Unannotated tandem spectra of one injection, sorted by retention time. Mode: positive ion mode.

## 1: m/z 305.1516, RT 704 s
256.263=100.0
271.307=57.7
153.981=47.2
280.955=43.9
118.087=43.1
284.002=41.5
279.915=39.8
131.953=39.0
227.886=39.0
232.925=39.0
221.102=38.2
244.904=38.2
199.029=37.4
288.329=37.4
162.904=36.6
218.093=36.6
55.918=35.8
188.142=35.8
192.143=35.8
131.882=34.9
163.973=34.9
259.794=34.9
80.954=34.1
172.000=34.1
207.775=34.1
241.199=34.1
243.091=34.1
230.250=33.3
298.846=33.3
197.099=32.5
209.868=32.5
245.842=32.5
281.773=32.5
285.080=32.5

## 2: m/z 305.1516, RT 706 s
256.256=100.0
257.264=64.7
253.910=59.0
221.970=50.0
276.099=47.5
223.095=45.1
194.987=42.6
275.695=41.8
288.934=41.8
185.216=40.1
253.142=40.1
277.327=36.9
88.074=36.1
149.127=36.1
234.254=36.1
300.024=36.1
295.241=33.6
298.069=33.6
279.938=32.8
302.299=32.8
242.880=32.0
281.911=32.0
115.999=31.1
235.899=31.1
288.899=29.5

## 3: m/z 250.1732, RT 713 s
250.176=100.0
248.245=10.5
205.121=10.3
207.090=10.3
185.925=10.1
209.852=10.1
233.886=9.4
138.988=9.0
171.036=8.8
191.915=8.8
190.934=8.6
226.950=8.4
65.980=8.2
57.067=7.8
211.941=7.8
234.148=7.8
194.929=7.5
150.917=7.3
237.017=7.3
122.061=6.7
137.953=6.7

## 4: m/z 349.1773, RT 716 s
349.182=100.0
347.176=13.5
171.067=10.2
219.082=9.6
303.100=9.4
329.061=8.7
77.048=8.4
292.859=8.1
179.113=7.6
335.395=7.6
228.948=7.4
252.861=7.4
281.890=6.8
124.050=6.6
347.328=6.6
190.887=6.3
144.957=6.1
284.348=6.1
250.182=5.8
302.979=5.8
347.037=5.1

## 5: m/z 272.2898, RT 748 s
272.293=100.0
270.313=16.7
205.238=9.9
111.074=9.5
158.199=8.2
268.913=7.6
159.966=7.4
246.142=7.4
174.901=7.3
192.870=7.1
239.148=7.0
143.077=6.7
158.956=6.5
211.125=6.1
60.909=5.9
204.964=5.8
236.934=5.8

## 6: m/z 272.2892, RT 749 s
270.315=100.0
158.961=34.0
151.110=15.4
260.183=15.1
223.226=14.4
218.864=13.8
269.759=13.8
115.973=13.6
214.933=13.1
267.753=13.1
270.178=13.1
165.096=12.5
212.196=12.5
265.011=12.5
254.277=12.3
132.024=12.0
237.191=12.0
189.099=11.7
206.117=11.7
130.046=11.5
191.862=11.2
141.901=11.0
220.989=11.0
51.040=10.7
178.009=10.7
138.890=10.4
247.120=10.4
155.164=10.2
175.155=10.2
224.873=9.9
248.004=9.7

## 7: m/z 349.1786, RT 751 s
349.183=100.0
279.981=10.6
308.984=9.1
284.888=9.0
258.881=8.8
295.029=8.6
324.911=8.1
280.295=7.8
326.035=7.6
347.331=7.6
329.245=7.5
265.863=7.3
236.903=7.0
263.186=7.0
291.056=6.6
283.868=6.3
261.964=6.1
264.845=6.0
231.054=5.8

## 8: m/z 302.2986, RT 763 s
284.297=100.0
302.302=77.9
277.871=64.2
236.873=60.0
243.759=54.7
192.931=53.7
267.001=53.7
261.926=51.6
135.999=49.5
205.067=47.4
273.058=46.3
243.157=45.3
251.142=45.3
262.854=43.2
240.276=42.1
300.286=41.1
100.024=40.0
137.061=40.0
215.068=40.0
230.964=40.0
280.873=40.0
259.157=36.8
300.197=36.8
263.895=33.7

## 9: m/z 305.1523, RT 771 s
245.079=100.0
263.894=71.4
257.946=63.8
119.028=53.3
52.055=51.4
216.125=51.4
234.059=50.5
108.010=49.5
157.116=49.5
274.022=49.5
231.957=48.6
253.890=46.7
270.935=46.7
149.093=45.7
242.158=45.7
272.916=44.8
303.128=44.8
125.930=42.8
303.218=42.8
123.112=41.9
159.149=41.9
219.176=41.9
247.133=41.9
130.096=40.9
234.126=40.9
209.961=40.0
232.800=40.0

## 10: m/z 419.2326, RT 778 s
343.267=100.0
161.098=92.1
163.113=82.6
308.855=80.9
417.687=79.4
190.907=76.2
198.954=74.6
390.874=73.0
250.303=71.5
226.949=69.8
227.000=69.8
157.099=66.7
209.909=66.7
217.121=66.7
351.188=66.7
205.070=65.1
357.852=65.1
233.147=63.5
372.060=63.5
399.300=63.5
417.366=63.5
198.090=61.9
339.222=61.9
155.901=60.3
375.458=57.1

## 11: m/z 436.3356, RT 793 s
152.067=100.0
337.269=70.5
156.097=69.7
174.108=63.1
421.353=59.9
365.946=47.5
426.285=47.5
434.228=45.1
49.027=44.3
433.403=43.5
258.842=42.6
127.032=41.8
433.867=38.5
105.068=37.7
171.072=37.7
184.879=37.7
406.074=37.7
50.009=36.9
218.064=36.1
299.789=36.1
346.852=36.1
417.243=36.1
418.240=36.1
88.954=35.3
172.094=35.3
305.941=35.3
400.406=35.3
384.185=34.4
175.134=33.6
199.999=33.6
393.372=33.6
400.275=33.6
416.045=32.8
124.070=31.1
165.022=31.1

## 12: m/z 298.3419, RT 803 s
298.346=100.0
239.161=10.3
192.945=8.5
225.764=8.2
218.971=7.6
279.232=7.6
234.011=7.2
212.084=6.9
258.158=6.9
283.165=6.9
184.889=6.8
254.948=6.8
164.116=6.5
133.131=6.4
240.153=6.4
195.127=6.2
241.899=6.2
217.944=6.1
234.837=6.1
232.923=5.8
102.018=5.7
177.108=5.7
158.191=5.5
158.968=5.5
185.205=5.4
221.185=5.4
231.870=5.4
294.705=5.4
235.097=5.2
296.289=5.2
241.132=5.1
285.000=5.1
154.125=4.9
171.036=4.9

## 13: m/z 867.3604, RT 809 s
453.165=100.0
455.170=22.4
454.167=21.4

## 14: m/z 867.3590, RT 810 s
453.168=100.0
454.168=40.6
455.162=12.7
456.175=5.0

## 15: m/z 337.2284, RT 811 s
337.233=100.0
239.158=76.7
236.088=19.2
122.054=15.6
227.087=10.7
123.066=10.2
133.069=10.0
182.894=10.0
136.089=9.9
210.005=9.9
290.097=9.3
240.165=9.2
246.093=9.2
286.831=9.2
293.084=9.2
118.967=9.0
273.733=8.8
245.094=8.6
209.031=8.5
117.835=8.1
259.019=8.1
286.097=8.1
335.230=8.1
204.982=8.0
319.129=8.0
253.165=7.6
328.098=7.6
169.041=7.4
191.031=7.4
205.986=7.3
218.938=7.1
241.190=7.1
254.094=7.1
319.218=7.1
151.035=6.9
301.074=6.7

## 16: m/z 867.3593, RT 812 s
453.167=100.0
454.167=24.6
455.165=21.9
456.168=6.8
421.402=4.4

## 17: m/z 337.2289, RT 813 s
337.233=100.0
239.158=34.1
236.078=9.6
240.168=8.7
234.115=6.5
301.702=4.8
322.730=4.6
306.175=4.4
262.100=4.3
312.085=4.1
249.746=4.0
169.053=3.9
240.853=3.9
303.912=3.9
157.149=3.8
271.121=3.8
281.165=3.6
170.924=3.6
298.313=3.6
299.087=3.4
139.879=3.3
184.166=3.2
245.091=3.2
276.135=3.2
292.004=3.2
143.001=3.1
117.028=3.1
197.139=3.1
290.177=3.1
108.089=3.0
202.111=3.0
241.165=3.0
271.216=3.0
319.227=3.0

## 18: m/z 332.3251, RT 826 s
332.329=100.0
240.266=23.1
207.875=10.3
293.895=9.6
275.157=8.6
290.852=7.4
271.127=7.3
303.887=7.3
287.130=7.1
169.903=6.9
152.899=6.8
156.889=6.8
195.143=6.8
287.893=6.8
296.809=6.8
233.046=6.6
274.068=6.6
143.993=6.4
241.270=6.4
256.165=6.4
285.894=6.2
295.213=6.1
308.862=6.1
236.144=5.9
285.302=5.9

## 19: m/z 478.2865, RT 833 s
337.274=100.0
338.275=22.8
476.259=8.7
335.262=8.3
342.655=5.9
216.082=5.6
257.008=5.2
461.424=5.0
214.893=4.9
157.916=4.7
432.174=4.6
450.661=4.6
137.970=4.5
216.053=4.5
423.376=4.5
336.248=4.4
334.128=4.3
339.291=4.3
380.314=4.3
408.288=4.3
451.274=4.3
131.095=4.2
217.107=4.2
401.216=4.2
429.799=4.2
460.320=4.2
374.014=4.1
390.068=4.1

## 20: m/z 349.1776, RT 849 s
349.182=100.0
318.328=6.1
286.988=5.7
151.058=5.5
216.002=5.3
347.172=4.8
227.919=4.7
205.126=4.6
346.344=4.6
220.971=4.5
220.995=4.5
278.119=4.5
286.227=4.5
334.655=4.4
147.813=4.3
347.138=4.3
193.129=4.2
300.917=4.2
303.214=4.2
121.102=4.1
279.056=4.1
223.895=4.0
265.951=4.0
141.011=3.9
288.697=3.8
120.059=3.7
233.028=3.7
235.093=3.7
315.915=3.6
158.995=3.5
175.147=3.5
251.933=3.5
266.854=3.5
314.173=3.5

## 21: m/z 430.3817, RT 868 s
430.386=100.0
311.292=35.3
427.719=12.7
312.295=11.1
137.133=10.1
149.018=10.1
400.302=9.4
394.758=9.2
101.057=8.7
203.175=8.7
298.278=8.5
165.168=8.3
287.201=8.1
409.046=8.1
331.940=8.0
413.370=8.0
241.898=7.8
387.210=7.8
154.087=7.6
213.165=7.6
330.672=7.6
399.045=7.6
409.300=7.2
164.966=7.1
416.223=6.9
288.288=6.7
427.300=6.7
427.378=6.7
385.825=6.5
414.207=6.5
105.902=6.4
179.101=6.4
362.921=6.4
366.795=6.4
411.288=6.4
256.296=6.2

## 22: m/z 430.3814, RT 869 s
430.387=100.0
311.292=55.2
312.290=14.3
213.258=9.2
317.342=9.2
403.291=8.8
313.310=7.3
303.752=7.2
113.933=6.9
311.252=6.9
339.713=6.8
101.964=6.5
159.123=6.5
185.159=6.4
115.115=6.1
234.035=6.1
364.444=6.1
385.423=6.1
226.943=6.0
376.356=6.0
389.038=6.0
409.378=6.0
177.168=5.8
263.177=5.8
376.136=5.6
220.213=5.4
370.886=5.4
396.941=5.4
419.295=5.4
256.873=5.3
329.169=5.3
427.304=5.3
116.073=5.2
370.219=5.2
126.830=5.0
369.324=5.0

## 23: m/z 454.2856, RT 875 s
313.274=100.0
454.290=57.3
314.277=52.8
393.241=24.6
436.282=18.6
282.278=15.0
437.284=13.8
216.066=8.7
415.290=8.1
394.237=7.5
133.106=6.4
332.072=6.0
269.188=5.8
416.305=5.8
332.896=5.7
117.088=5.6
155.009=5.6
149.130=5.5
169.048=5.5
326.952=5.5
452.276=5.5
109.097=5.2
167.054=5.2
233.132=5.2
437.357=5.2
452.357=5.2
74.030=5.1
165.048=4.9
180.217=4.9
205.007=4.9
238.843=4.9
407.788=4.9
432.165=4.9
451.167=4.9
185.964=4.8
258.897=4.6

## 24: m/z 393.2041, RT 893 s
393.208=100.0
268.189=14.8
156.038=13.1
390.287=13.1
389.698=12.9
303.305=12.5
222.002=11.7
226.081=11.1
239.240=10.7
372.394=10.7
171.177=10.3
299.018=10.3
375.291=10.1
276.933=9.9
161.132=9.6
367.200=9.6
145.098=9.4
254.868=9.4
385.743=9.0
169.110=8.2
268.218=8.2
269.184=8.2
377.315=8.0
362.213=7.8
391.204=7.4
329.155=7.2

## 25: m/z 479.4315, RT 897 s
479.437=100.0
461.426=17.6
477.434=15.1
419.255=13.3
462.429=9.3
177.134=8.1
295.211=8.1
463.429=8.0
407.355=7.6
321.330=7.5
339.286=7.5
422.354=7.5
318.053=7.1
452.683=7.1
292.195=7.0
460.000=6.8
275.154=6.6
430.822=6.6
436.813=6.6
435.192=6.5
442.304=6.5
308.296=6.0
322.326=6.0
461.487=5.8
421.337=4.5

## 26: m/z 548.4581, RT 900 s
270.276=100.0
219.173=57.1
271.279=46.3
507.382=38.9
219.114=31.5
428.663=31.5
518.874=31.5
288.297=29.5
450.038=28.6
415.671=28.1
395.107=26.1
102.086=25.6
540.809=25.6
413.831=24.6
203.107=22.2
247.248=22.2
173.088=21.7
417.320=21.7
472.790=21.2
508.389=21.2
509.330=21.2
177.173=20.7
474.380=20.7
235.209=20.2
335.183=20.2
541.425=20.2
441.294=19.7
442.797=19.7
546.345=19.7
546.843=19.7
290.234=19.2
461.870=19.2
527.337=19.2
452.300=18.7
454.440=18.7
231.960=18.2

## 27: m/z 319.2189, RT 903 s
319.222=100.0
155.059=8.7
86.088=4.6
301.227=4.6
171.812=4.6
99.984=3.9
255.859=3.9
202.090=3.9
162.884=3.7
317.215=3.6
173.012=3.6
251.018=3.6
258.749=3.6
283.702=3.6
120.959=3.5
178.965=3.4
255.204=3.4
304.147=3.3
121.099=3.3
277.104=3.3
312.960=3.3
197.077=3.0
208.935=3.0
209.105=2.9
317.154=2.9
229.227=2.9
303.227=2.8
317.334=2.8
261.130=2.7

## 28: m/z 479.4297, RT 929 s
461.426=100.0
421.355=61.2
462.433=37.6
321.325=34.1
463.429=31.8
422.357=29.1
477.435=22.2
322.325=19.5
100.069=17.8
78.053=16.0
231.878=16.0
225.142=15.5
283.050=15.2
237.148=14.9
405.370=14.6
154.053=13.7
284.700=13.7
356.700=13.7
423.354=13.1
117.071=12.8
171.020=12.8
462.478=12.8
103.058=12.2
125.108=12.2
123.059=12.0
464.420=12.0
178.128=11.7
377.311=11.7
215.760=11.4
468.822=11.4
368.769=11.1
279.186=10.8
476.998=10.8
136.110=10.5
321.208=10.5
463.463=10.5

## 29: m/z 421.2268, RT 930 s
421.231=100.0
146.985=14.2
321.141=10.9
393.357=6.4
227.210=5.5
361.275=5.5
245.961=5.2
203.037=5.0
352.185=4.9
295.155=4.7
209.218=4.5
330.127=4.5
351.192=4.5
155.053=4.4
407.334=4.4
95.088=4.1
418.375=4.1
164.169=4.0
201.983=4.0
288.921=3.9
329.194=3.9
335.880=3.9
317.289=3.8
407.186=3.8
240.868=3.6

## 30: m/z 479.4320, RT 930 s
479.439=100.0
461.426=36.7
321.326=15.1
462.433=14.6
421.359=13.5
477.418=10.1
288.207=7.4
225.076=7.1
432.149=7.1
439.057=7.1
205.172=6.6
237.152=6.6
225.145=6.4
432.182=6.3
476.333=6.3
253.881=6.0
434.262=6.0
476.429=6.0
476.090=5.9
210.030=5.7
265.958=5.7
322.330=5.4
419.931=5.4
140.004=5.3
270.783=5.3
438.144=5.3
195.093=5.1
400.016=5.0
330.409=4.9
448.444=4.9
315.279=4.7
405.356=4.7
459.402=4.7
167.061=4.6
343.211=4.6
422.363=4.2

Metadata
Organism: Peltigera hymenina (lichen)
Acquired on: maXis
Sample: material: lichen surface scrape; extract: 50:50 acetonitrile/water; method: UHPLC C18, Maxis Q-TOF, positive ESI
Title: Peltigera sp Lichen Average Surface Scrape
MassIVE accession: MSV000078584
